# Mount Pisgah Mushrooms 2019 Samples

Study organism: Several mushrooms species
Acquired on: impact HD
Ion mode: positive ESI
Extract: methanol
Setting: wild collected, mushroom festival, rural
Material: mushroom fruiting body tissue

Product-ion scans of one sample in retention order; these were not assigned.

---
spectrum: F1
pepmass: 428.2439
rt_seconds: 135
peak_list:
  70.033: 448
  72.049: 353
  86.067: 729
  110.044: 450
  116.044: 659
  120.054: 488
  127.061: 387
  129.077: 818
  136.051: 387
  155.059: 782
  215.121: 356
  229.137: 637
  264.109: 778
  265.120: 999
  272.147: 966
  324.200: 464
  329.172: 335
  341.140: 386

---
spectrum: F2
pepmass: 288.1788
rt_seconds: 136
peak_list:
  72.049: 436
  86.067: 706
  110.044: 71
  116.044: 81
  118.060: 98
  120.054: 84
  128.082: 257
  129.077: 999
  132.077: 210
  143.094: 325
  174.067: 91
  175.089: 97
  181.114: 72
  189.102: 95
  205.105: 116
  232.117: 72
  233.101: 91
  251.112: 98

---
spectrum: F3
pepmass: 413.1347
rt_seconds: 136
peak_list:
  86.067: 59
  110.044: 55
  116.044: 40
  120.040: 45
  129.077: 43
  136.038: 999
  137.040: 73
  143.094: 40
  162.019: 728
  163.022: 69
  184.054: 44
  185.075: 40
  201.104: 52
  215.122: 68
  229.137: 48
  281.086: 336
  282.089: 41
  355.122: 54

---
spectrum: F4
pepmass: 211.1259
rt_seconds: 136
peak_list:
  84.050: 48
  94.037: 77
  100.048: 122
  112.049: 933
  113.052: 35
  120.056: 31
  166.101: 175
  176.087: 42
  193.114: 159
  211.126: 999

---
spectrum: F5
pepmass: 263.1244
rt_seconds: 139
peak_list:
  70.033: 61
  103.026: 115
  116.044: 248
  120.055: 999
  121.058: 71

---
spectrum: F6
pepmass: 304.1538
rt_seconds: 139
peak_list:
  72.049: 97
  86.066: 129
  118.039: 37
  130.040: 73
  132.056: 146
  142.041: 40
  144.057: 185
  146.036: 349
  147.040: 34
  157.111: 53
  159.069: 383
  160.072: 39
  170.039: 100
  188.051: 999
  189.054: 105
  205.079: 99

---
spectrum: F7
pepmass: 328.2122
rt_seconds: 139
peak_list:
  70.033: 949
  72.049: 214
  84.051: 126
  86.066: 648
  91.026: 117
  110.044: 206
  116.044: 425
  119.023: 128
  120.054: 172
  129.077: 165
  136.051: 670
  169.112: 999
  183.129: 882
  185.145: 354
  197.109: 168
  215.122: 641
  229.139: 548
  231.153: 164

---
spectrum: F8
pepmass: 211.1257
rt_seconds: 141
peak_list:
  70.033: 58
  84.051: 107
  91.024: 43
  94.037: 51
  100.047: 102
  103.027: 32
  110.045: 42
  112.049: 945
  113.051: 38
  120.054: 76
  152.084: 35
  166.101: 149
  191.097: 36
  193.115: 235
  194.115: 51
  209.110: 43
  211.126: 999

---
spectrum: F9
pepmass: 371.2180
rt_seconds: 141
peak_list:
  70.033: 135
  72.049: 98
  84.051: 246
  86.067: 421
  110.044: 194
  116.045: 177
  127.008: 101
  129.077: 999
  136.051: 107
  144.042: 144
  162.054: 182
  164.086: 155
  184.054: 145
  185.145: 128
  212.111: 104
  215.121: 240
  243.155: 93
  260.182: 176

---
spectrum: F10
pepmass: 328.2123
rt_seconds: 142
peak_list:
  70.033: 697
  72.049: 105
  84.050: 89
  86.067: 517
  91.025: 111
  110.044: 138
  119.023: 161
  120.055: 132
  129.077: 136
  132.077: 88
  136.051: 587
  169.112: 999
  183.129: 419
  185.145: 95
  197.109: 135
  215.121: 949
  229.138: 389
  231.153: 105

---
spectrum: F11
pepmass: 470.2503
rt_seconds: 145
peak_list:
  127.007: 307
  129.077: 157
  138.104: 342
  181.114: 165
  184.053: 237
  221.093: 180
  238.120: 158
  247.112: 357
  264.139: 484
  281.131: 187
  307.147: 999
  308.149: 192
  323.215: 282
  366.223: 647
  367.185: 252
  367.216: 191
  411.221: 138
  426.258: 317

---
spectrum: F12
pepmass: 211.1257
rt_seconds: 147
peak_list:
  84.051: 47
  94.035: 63
  100.047: 132
  112.049: 810
  113.053: 31
  120.055: 29
  148.054: 26
  154.099: 32
  156.080: 29
  166.101: 140
  176.086: 25
  193.114: 211
  211.126: 999

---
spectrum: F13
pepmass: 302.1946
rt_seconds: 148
peak_list:
  70.033: 263
  72.049: 198
  84.050: 249
  86.066: 308
  104.080: 132
  110.044: 268
  114.028: 119
  116.044: 97
  120.055: 216
  129.077: 353
  130.040: 198
  132.056: 376
  132.076: 150
  143.094: 222
  144.056: 132
  159.070: 999
  170.039: 237
  188.051: 141

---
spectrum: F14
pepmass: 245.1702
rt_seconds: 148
peak_list:
  70.034: 70
  84.014: 523
  84.051: 73
  86.067: 999
  87.070: 67
  110.044: 85
  120.054: 44
  129.077: 32
  130.039: 40
  132.077: 158
  159.070: 38
  175.098: 31
  197.110: 43
  216.092: 34

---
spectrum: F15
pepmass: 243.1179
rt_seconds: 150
peak_list:
  70.033: 101
  84.014: 999
  84.051: 83
  85.018: 46
  86.066: 800
  110.044: 138
  120.055: 50
  130.040: 40
  132.077: 306
  152.082: 34
  160.054: 67
  170.039: 36
  197.109: 96

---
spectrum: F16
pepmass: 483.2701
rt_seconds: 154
peak_list:
  70.033: 98
  86.067: 208
  157.111: 999
  158.115: 98
  169.113: 138
  181.077: 175
  185.109: 464
  197.110: 80
  203.084: 113
  209.074: 171
  278.153: 230
  326.682: 515
  327.183: 209
  336.193: 84
  353.219: 101
  359.195: 96
  450.276: 85
  458.267: 103

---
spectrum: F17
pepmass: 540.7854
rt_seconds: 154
peak_list:
  70.033: 98
  86.066: 179
  157.111: 999
  158.115: 105
  169.112: 144
  181.077: 172
  185.109: 635
  197.110: 92
  209.074: 196
  275.125: 150
  314.159: 133
  318.119: 130
  335.669: 316
  336.173: 150
  384.198: 977
  384.699: 412
  385.200: 104
  474.226: 159

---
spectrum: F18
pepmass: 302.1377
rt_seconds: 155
peak_list:
  70.033: 42
  86.067: 41
  114.028: 88
  116.044: 68
  125.045: 39
  130.040: 137
  132.056: 387
  133.059: 34
  142.042: 90
  143.094: 48
  144.057: 101
  159.070: 999
  160.073: 91
  170.039: 188
  285.111: 46

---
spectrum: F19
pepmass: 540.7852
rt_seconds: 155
peak_list:
  70.033: 100
  86.066: 199
  157.111: 999
  158.115: 99
  169.112: 133
  181.077: 169
  185.109: 585
  197.110: 102
  199.089: 77
  209.074: 183
  314.160: 102
  318.119: 104
  335.670: 306
  336.173: 139
  384.198: 805
  384.700: 356
  385.201: 78
  474.227: 125

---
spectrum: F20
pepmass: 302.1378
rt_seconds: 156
peak_list:
  70.033: 42
  84.051: 94
  86.066: 278
  110.044: 48
  114.028: 87
  116.044: 68
  125.046: 41
  130.040: 127
  132.056: 353
  142.041: 76
  142.099: 104
  143.094: 262
  144.058: 102
  144.078: 312
  159.070: 999
  160.073: 82
  170.039: 194
  285.110: 47

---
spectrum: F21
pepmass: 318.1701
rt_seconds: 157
peak_list:
  84.050: 40
  86.066: 434
  110.044: 45
  116.045: 31
  118.039: 31
  120.055: 126
  129.077: 48
  130.039: 42
  132.056: 52
  144.057: 104
  146.037: 336
  147.040: 37
  157.111: 113
  159.069: 114
  170.039: 51
  188.051: 999
  189.054: 104
  205.079: 105

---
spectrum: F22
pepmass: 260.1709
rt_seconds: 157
peak_list:
  84.051: 50
  84.998: 999
  86.001: 33
  110.044: 50
  120.055: 42
  144.078: 90
  201.093: 101
  258.148: 34
  260.169: 124

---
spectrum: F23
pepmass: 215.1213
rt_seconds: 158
peak_list:
  67.021: 79
  70.032: 39
  81.039: 54
  91.025: 130
  93.041: 120
  95.057: 94
  108.054: 37
  109.074: 350
  110.071: 45
  119.059: 92
  120.056: 36
  126.102: 58
  136.088: 100
  137.072: 200
  154.100: 999
  155.102: 89
  168.117: 30
  172.112: 86

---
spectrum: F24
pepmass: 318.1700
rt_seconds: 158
peak_list:
  86.066: 660
  87.070: 35
  110.044: 38
  118.039: 35
  120.055: 87
  128.046: 43
  130.040: 44
  132.056: 48
  144.058: 90
  146.037: 316
  147.041: 33
  157.111: 313
  159.070: 107
  170.039: 45
  188.051: 999
  189.054: 93
  205.079: 97
  273.157: 33

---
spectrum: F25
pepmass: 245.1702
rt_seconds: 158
peak_list:
  69.037: 108
  72.049: 190
  84.050: 81
  86.066: 999
  87.070: 36
  95.057: 61
  110.044: 67
  120.054: 32
  132.077: 282
  140.084: 67
  158.097: 33
  166.101: 31
  184.113: 42
  189.070: 99
  208.154: 35
  209.110: 119

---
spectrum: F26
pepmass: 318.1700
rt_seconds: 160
peak_list:
  86.066: 528
  120.054: 36
  130.040: 32
  132.056: 44
  144.057: 84
  146.037: 306
  147.040: 32
  157.111: 202
  159.070: 92
  170.039: 45
  188.051: 999
  189.055: 92
  205.079: 115

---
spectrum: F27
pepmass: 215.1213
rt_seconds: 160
peak_list:
  67.021: 54
  81.039: 59
  91.024: 127
  93.041: 113
  95.056: 102
  108.053: 38
  109.074: 252
  110.072: 31
  111.054: 31
  119.059: 122
  120.055: 40
  126.102: 47
  136.087: 125
  137.072: 227
  154.100: 999
  155.103: 83
  172.112: 103

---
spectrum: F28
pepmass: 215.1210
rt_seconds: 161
peak_list:
  67.022: 77
  79.023: 31
  81.039: 56
  91.025: 139
  93.041: 92
  95.057: 115
  108.053: 35
  109.074: 246
  110.071: 31
  119.059: 101
  126.102: 47
  136.088: 126
  137.071: 237
  154.100: 999
  155.103: 63
  172.112: 105

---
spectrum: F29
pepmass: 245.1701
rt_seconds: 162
peak_list:
  72.049: 741
  73.053: 36
  86.066: 999
  87.070: 53
  95.057: 86
  123.055: 74
  132.076: 31
  140.083: 193
  146.094: 669
  147.097: 44
  158.095: 77
  166.101: 93
  184.113: 73
  209.110: 256

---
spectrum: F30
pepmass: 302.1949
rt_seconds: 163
peak_list:
  84.050: 96
  86.066: 999
  87.070: 44
  100.047: 47
  100.084: 68
  110.044: 162
  120.055: 66
  129.077: 100
  132.077: 362
  135.031: 59
  142.099: 280
  143.095: 456
  159.070: 79
  171.092: 70
  189.104: 165
  238.163: 209
  240.144: 44
  256.175: 265

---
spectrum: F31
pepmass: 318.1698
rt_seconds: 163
peak_list:
  86.066: 558
  118.039: 33
  130.040: 70
  132.056: 122
  132.077: 88
  141.079: 32
  142.042: 30
  144.057: 140
  146.037: 335
  147.040: 30
  157.111: 199
  159.070: 321
  170.039: 93
  188.051: 999
  189.055: 99
  203.120: 38
  205.079: 97

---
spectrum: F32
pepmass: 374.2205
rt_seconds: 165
peak_list:
  84.014: 133
  86.066: 999
  102.027: 183
  120.055: 171
  129.040: 72
  131.093: 74
  132.078: 345
  157.111: 101
  159.070: 100
  170.095: 74
  183.129: 108
  197.110: 752
  198.112: 86
  215.121: 605
  225.106: 69
  242.135: 137
  243.118: 575
  244.123: 87

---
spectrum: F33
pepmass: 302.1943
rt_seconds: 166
peak_list:
  72.049: 80
  84.051: 77
  86.067: 946
  87.070: 51
  110.044: 116
  120.055: 50
  129.076: 96
  130.039: 68
  132.077: 76
  143.094: 999
  144.057: 105
  144.099: 51
  146.095: 206
  170.039: 74
  171.092: 56
  203.121: 80
  238.164: 225
  256.176: 259

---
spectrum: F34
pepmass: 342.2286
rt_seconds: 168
peak_list:
  70.033: 337
  72.049: 104
  86.066: 999
  104.080: 39
  110.044: 69
  116.044: 56
  132.077: 83
  183.129: 479
  184.132: 45
  185.145: 236
  187.124: 43
  197.110: 54
  199.162: 149
  211.126: 131
  229.138: 992
  230.141: 98
  231.153: 80
  245.171: 62

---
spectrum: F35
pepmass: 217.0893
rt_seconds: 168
peak_list:
  83.019: 428
  99.015: 145
  101.032: 179
  111.017: 710
  112.020: 35
  113.033: 225
  127.050: 215
  129.030: 43
  130.039: 36
  137.035: 49
  149.059: 44
  155.047: 999
  156.052: 105
  171.071: 57
  173.060: 437
  174.062: 52
  215.134: 35
  217.089: 100

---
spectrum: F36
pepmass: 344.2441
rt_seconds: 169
peak_list:
  70.033: 261
  72.049: 205
  86.067: 999
  87.070: 55
  132.077: 106
  142.099: 37
  183.129: 350
  184.132: 38
  185.145: 599
  186.149: 52
  187.125: 143
  199.162: 45
  211.126: 92
  213.141: 69
  229.138: 299
  230.141: 34
  231.154: 118
  245.171: 79

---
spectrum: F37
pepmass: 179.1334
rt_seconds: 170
peak_list:
  94.023: 145
  103.029: 18
  108.039: 25
  109.049: 48
  120.055: 22
  121.050: 30
  122.058: 497
  123.062: 44
  135.067: 86
  136.077: 15
  151.099: 31
  179.134: 999

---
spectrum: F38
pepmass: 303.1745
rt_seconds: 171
peak_list:
  72.049: 114
  86.066: 320
  109.036: 81
  110.044: 919
  129.077: 520
  143.094: 181
  146.094: 223
  184.150: 406
  226.149: 84
  234.163: 155
  239.155: 738
  240.157: 103
  248.161: 770
  257.166: 999
  260.199: 88
  270.183: 99
  271.165: 97
  280.171: 153

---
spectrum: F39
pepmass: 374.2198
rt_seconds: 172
peak_list:
  72.049: 225
  84.014: 180
  86.066: 797
  102.027: 320
  120.055: 178
  132.077: 170
  138.067: 194
  143.094: 151
  146.094: 447
  156.079: 251
  159.069: 139
  183.093: 999
  188.051: 610
  198.166: 143
  201.105: 933
  205.079: 180
  215.121: 174
  243.118: 181

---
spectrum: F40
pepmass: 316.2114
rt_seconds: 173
peak_list:
  72.049: 65
  86.066: 171
  98.068: 169
  102.027: 48
  110.044: 41
  130.040: 166
  132.056: 427
  142.041: 99
  143.094: 106
  144.057: 320
  146.094: 91
  157.111: 58
  158.095: 991
  159.069: 999
  159.099: 96
  160.072: 61
  170.039: 179
  301.142: 53

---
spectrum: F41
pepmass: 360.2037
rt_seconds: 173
peak_list:
  72.049: 240
  86.067: 674
  110.044: 563
  120.054: 197
  127.062: 215
  128.045: 197
  142.063: 395
  146.094: 368
  169.076: 158
  183.092: 169
  184.054: 485
  184.150: 247
  187.088: 999
  198.167: 242
  201.105: 468
  202.067: 146
  231.073: 184
  239.154: 156

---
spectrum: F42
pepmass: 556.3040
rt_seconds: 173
peak_list:
  86.066: 62
  127.007: 292
  145.020: 69
  169.113: 77
  183.129: 106
  185.078: 999
  186.085: 418
  197.110: 68
  215.121: 88
  229.139: 122
  230.079: 385
  231.082: 67
  435.225: 128
  494.300: 133
  510.294: 91
  512.312: 846
  513.315: 263
  514.325: 245

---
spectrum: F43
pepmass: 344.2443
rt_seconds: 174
peak_list:
  70.033: 158
  72.049: 343
  86.067: 999
  87.070: 59
  132.077: 156
  146.094: 146
  168.153: 75
  173.107: 93
  183.093: 68
  183.129: 323
  185.145: 896
  186.149: 83
  187.124: 60
  211.126: 260
  213.142: 92
  229.139: 165
  231.154: 137
  243.154: 130

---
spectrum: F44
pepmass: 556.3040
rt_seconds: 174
peak_list:
  127.007: 272
  169.112: 59
  185.078: 999
  186.085: 510
  187.084: 58
  197.110: 57
  215.121: 48
  217.137: 58
  229.138: 175
  230.079: 478
  231.082: 60
  435.225: 61
  494.301: 82
  510.296: 49
  512.312: 513
  513.315: 174
  514.326: 260
  515.331: 51

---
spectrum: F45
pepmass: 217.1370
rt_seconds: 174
peak_list:
  74.028: 172
  79.024: 354
  82.034: 163
  83.019: 251
  85.010: 999
  91.024: 153
  95.057: 337
  97.036: 256
  107.057: 247
  114.101: 928
  124.086: 199
  139.088: 139
  142.099: 982
  155.048: 178
  156.115: 168
  157.099: 729
  176.122: 176
  217.137: 216

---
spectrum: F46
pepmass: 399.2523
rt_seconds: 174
peak_list:
  70.033: 332
  86.066: 962
  110.044: 185
  116.044: 197
  127.007: 178
  129.077: 456
  130.040: 230
  132.056: 172
  143.094: 376
  155.059: 160
  157.075: 168
  159.070: 924
  170.039: 999
  171.092: 291
  184.053: 375
  185.078: 163
  215.122: 887
  229.138: 219

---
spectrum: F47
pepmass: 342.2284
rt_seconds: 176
peak_list:
  70.033: 288
  86.066: 357
  100.084: 184
  110.044: 261
  129.077: 129
  156.053: 97
  172.112: 410
  183.129: 911
  184.054: 124
  184.114: 119
  185.078: 112
  211.126: 999
  212.129: 122
  229.138: 589
  230.125: 112
  243.156: 104
  340.218: 94
  342.228: 236

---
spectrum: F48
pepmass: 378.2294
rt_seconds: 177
peak_list:
  70.033: 82
  72.049: 175
  86.066: 646
  120.055: 999
  121.058: 104
  126.029: 117
  132.077: 54
  136.051: 59
  138.031: 145
  166.065: 117
  176.086: 109
  185.145: 456
  217.116: 119
  219.132: 101
  229.138: 133
  265.140: 65
  279.156: 78
  333.207: 61

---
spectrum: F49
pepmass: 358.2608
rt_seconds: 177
peak_list:
  86.030: 168
  86.067: 999
  87.071: 62
  110.044: 116
  124.974: 37
  132.077: 44
  146.094: 59
  156.055: 44
  180.068: 36
  184.054: 127
  185.077: 44
  193.103: 133
  199.162: 376
  200.165: 42
  211.115: 172
  227.159: 41
  245.171: 93
  313.142: 109

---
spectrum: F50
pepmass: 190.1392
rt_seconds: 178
peak_list:
  117.033: 23
  118.038: 29
  132.056: 404
  133.064: 585
  134.069: 93
  146.073: 81
  147.080: 33
  190.139: 999

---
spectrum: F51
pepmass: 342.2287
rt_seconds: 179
peak_list:
  70.033: 416
  86.067: 228
  110.044: 237
  127.007: 142
  129.077: 161
  136.051: 114
  146.094: 240
  169.112: 856
  170.114: 108
  183.129: 817
  184.053: 167
  185.079: 183
  198.130: 162
  211.126: 999
  212.131: 130
  229.137: 117
  244.139: 116
  342.229: 148

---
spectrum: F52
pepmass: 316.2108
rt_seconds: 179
peak_list:
  70.033: 81
  86.067: 530
  110.044: 86
  143.094: 300
  146.094: 307
  158.096: 61
  171.092: 62
  185.078: 61
  188.051: 63
  203.120: 131
  252.181: 445
  254.160: 999
  255.164: 150
  270.193: 576
  271.194: 90
  296.173: 95
  300.196: 128
  314.185: 671

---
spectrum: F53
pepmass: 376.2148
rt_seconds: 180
peak_list:
  70.033: 139
  86.067: 143
  120.055: 999
  121.058: 74
  124.974: 59
  159.070: 133
  170.039: 98
  176.123: 69
  183.129: 133
  202.068: 87
  202.140: 267
  217.118: 85
  219.132: 113
  220.153: 395
  229.138: 189
  263.125: 207
  279.157: 88
  300.124: 77

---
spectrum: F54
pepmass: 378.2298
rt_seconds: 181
peak_list:
  70.033: 94
  72.049: 157
  86.066: 563
  120.055: 999
  121.058: 89
  132.056: 82
  159.070: 86
  166.065: 174
  183.128: 105
  185.145: 567
  211.127: 106
  213.142: 65
  217.116: 148
  219.132: 61
  229.138: 212
  233.148: 75
  263.125: 80
  279.157: 78

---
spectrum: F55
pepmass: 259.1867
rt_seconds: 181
peak_list:
  86.067: 999
  87.070: 48
  104.078: 44
  110.044: 47
  120.055: 41
  124.975: 43
  127.008: 91
  134.060: 63
  139.088: 152
  140.083: 50
  146.094: 289
  154.101: 95
  180.119: 39
  186.086: 38
  189.070: 39
  209.110: 65
  223.127: 52
  257.150: 38

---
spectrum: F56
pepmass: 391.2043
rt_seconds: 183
peak_list:
  86.067: 58
  104.079: 210
  124.974: 68
  125.999: 44
  127.007: 178
  158.095: 84
  159.069: 38
  184.053: 999
  185.078: 581
  186.085: 163
  187.073: 40
  369.209: 54

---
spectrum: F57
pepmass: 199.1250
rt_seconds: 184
peak_list:
  79.023: 123
  82.035: 72
  83.019: 383
  86.030: 43
  91.025: 61
  93.041: 117
  95.057: 83
  97.036: 53
  100.047: 135
  105.043: 47
  121.075: 46
  138.105: 36
  139.087: 999
  140.090: 47
  154.137: 39
  155.096: 52
  156.116: 162
  199.125: 150

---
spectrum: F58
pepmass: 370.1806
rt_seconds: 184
peak_list:
  86.066: 172
  110.044: 80
  126.000: 92
  127.007: 583
  145.020: 69
  146.095: 137
  184.055: 197
  185.078: 999
  186.086: 719
  187.087: 92
  197.110: 69
  198.129: 82
  200.120: 85
  201.104: 312
  226.164: 65
  230.079: 89
  308.205: 72
  368.232: 67

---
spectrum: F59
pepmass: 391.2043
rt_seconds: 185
peak_list:
  86.067: 135
  104.079: 295
  124.975: 77
  125.999: 45
  127.007: 240
  130.040: 54
  132.056: 34
  159.070: 201
  170.040: 51
  184.054: 999
  185.078: 648
  186.085: 210
  199.162: 49
  215.122: 41
  245.077: 80
  369.209: 77

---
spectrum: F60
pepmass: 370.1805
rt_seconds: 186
peak_list:
  86.066: 180
  104.079: 90
  110.044: 84
  126.000: 82
  127.007: 448
  140.047: 63
  146.094: 119
  156.079: 102
  184.054: 336
  185.079: 999
  186.086: 711
  187.086: 92
  201.105: 474
  230.079: 105
  240.036: 63
  258.048: 209
  325.130: 85
  368.218: 73

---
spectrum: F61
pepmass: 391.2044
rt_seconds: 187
peak_list:
  86.066: 205
  104.079: 251
  120.055: 121
  124.974: 84
  125.999: 35
  127.007: 201
  146.094: 64
  184.053: 999
  185.078: 392
  186.085: 160
  197.110: 63
  201.050: 34
  215.122: 71
  216.125: 34
  233.149: 48
  257.135: 47
  258.138: 33
  369.209: 55

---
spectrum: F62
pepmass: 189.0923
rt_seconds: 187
peak_list:
  79.024: 217
  81.039: 311
  83.057: 220
  91.025: 628
  97.072: 187
  104.023: 127
  105.043: 139
  107.058: 220
  108.040: 918
  115.027: 252
  118.039: 187
  125.070: 284
  132.056: 211
  133.064: 393
  135.066: 217
  136.076: 999
  142.042: 175
  146.034: 362

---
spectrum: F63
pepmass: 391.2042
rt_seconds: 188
peak_list:
  86.067: 214
  104.079: 333
  120.055: 151
  124.974: 90
  127.007: 293
  166.041: 41
  184.053: 999
  185.078: 283
  186.085: 174
  199.162: 57
  201.051: 37
  233.148: 58
  279.157: 54
  369.209: 62

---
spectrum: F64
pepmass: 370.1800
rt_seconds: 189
peak_list:
  86.067: 226
  104.079: 424
  110.044: 348
  127.007: 999
  139.088: 289
  145.021: 205
  156.054: 193
  184.054: 881
  185.077: 667
  186.086: 896
  187.089: 187
  187.125: 262
  197.096: 512
  199.126: 404
  214.090: 222
  275.187: 217
  351.187: 226
  368.234: 497

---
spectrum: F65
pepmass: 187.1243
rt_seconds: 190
peak_list:
  67.021: 69
  79.023: 59
  81.039: 72
  83.055: 143
  91.025: 55
  93.040: 60
  95.056: 52
  98.068: 57
  100.084: 999
  101.086: 54
  109.074: 122
  126.067: 203
  126.103: 112
  140.026: 41
  143.094: 106
  154.102: 100
  169.112: 261
  187.125: 504

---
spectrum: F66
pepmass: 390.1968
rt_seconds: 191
peak_list:
  86.066: 213
  88.010: 43
  104.079: 381
  120.055: 279
  124.975: 72
  127.007: 215
  154.989: 39
  184.053: 999
  185.059: 68
  185.077: 134
  186.086: 118
  193.104: 44
  199.162: 48
  201.050: 49
  233.148: 219
  261.144: 40
  275.186: 48
  368.201: 70

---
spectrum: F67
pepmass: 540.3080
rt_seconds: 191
peak_list:
  125.999: 42
  127.007: 319
  145.020: 85
  184.068: 37
  185.078: 999
  186.084: 233
  187.076: 44
  321.152: 39
  419.230: 103
  420.234: 37
  435.226: 40
  437.240: 44
  494.302: 93
  496.317: 993
  497.320: 319
  498.319: 89
  537.325: 40
  538.320: 47

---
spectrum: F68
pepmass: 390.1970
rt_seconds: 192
peak_list:
  86.067: 392
  104.079: 365
  120.055: 749
  124.975: 91
  127.007: 243
  166.065: 52
  184.053: 999
  185.058: 69
  185.077: 126
  186.085: 121
  193.102: 58
  199.162: 174
  230.123: 70
  233.149: 516
  261.145: 82
  279.157: 128
  368.200: 69
  388.208: 68

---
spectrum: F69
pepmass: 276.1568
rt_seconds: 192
peak_list:
  94.036: 272
  95.032: 999
  110.043: 340
  120.056: 166
  127.007: 625
  138.103: 462
  150.105: 709
  156.054: 142
  162.081: 178
  168.116: 570
  169.120: 782
  186.085: 170
  188.124: 235
  190.139: 160
  193.151: 206
  195.138: 230
  232.164: 580
  238.147: 414

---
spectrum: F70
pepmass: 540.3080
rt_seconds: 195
peak_list:
  127.007: 269
  145.020: 75
  185.079: 890
  186.084: 221
  187.077: 39
  230.079: 36
  321.153: 41
  401.219: 37
  419.230: 130
  420.234: 41
  420.280: 67
  437.242: 46
  478.305: 41
  496.317: 999
  497.320: 328
  498.320: 92
  537.327: 54
  538.325: 36

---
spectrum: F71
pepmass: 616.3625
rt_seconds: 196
peak_list:
  104.080: 35
  127.007: 130
  184.054: 106
  185.078: 398
  186.085: 140
  219.063: 66
  230.079: 40
  495.285: 108
  496.290: 31
  511.281: 67
  554.360: 47
  570.356: 97
  571.359: 34
  572.372: 999
  573.374: 353
  574.373: 108
  616.361: 35

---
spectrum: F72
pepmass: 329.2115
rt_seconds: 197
peak_list:
  161.085: 999
  162.092: 359
  163.100: 108
  164.109: 77
  285.147: 88
  314.188: 72
  329.212: 118

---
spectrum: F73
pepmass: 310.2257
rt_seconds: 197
peak_list:
  81.039: 51
  105.043: 67
  110.044: 73
  127.007: 332
  138.104: 999
  139.107: 83
  154.137: 55
  184.054: 72
  185.079: 93
  186.086: 166
  192.120: 85
  210.131: 96
  292.215: 240
  293.217: 49
  294.230: 63
  308.158: 51
  308.219: 73
  310.226: 764

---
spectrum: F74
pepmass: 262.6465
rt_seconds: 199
peak_list:
  81.040: 84
  84.050: 53
  91.026: 59
  93.042: 80
  107.059: 68
  109.074: 91
  110.044: 93
  124.991: 78
  127.007: 999
  128.010: 74
  150.104: 74
  151.089: 53
  171.001: 51
  185.078: 97
  186.086: 499
  198.103: 64
  230.079: 209
  249.128: 77
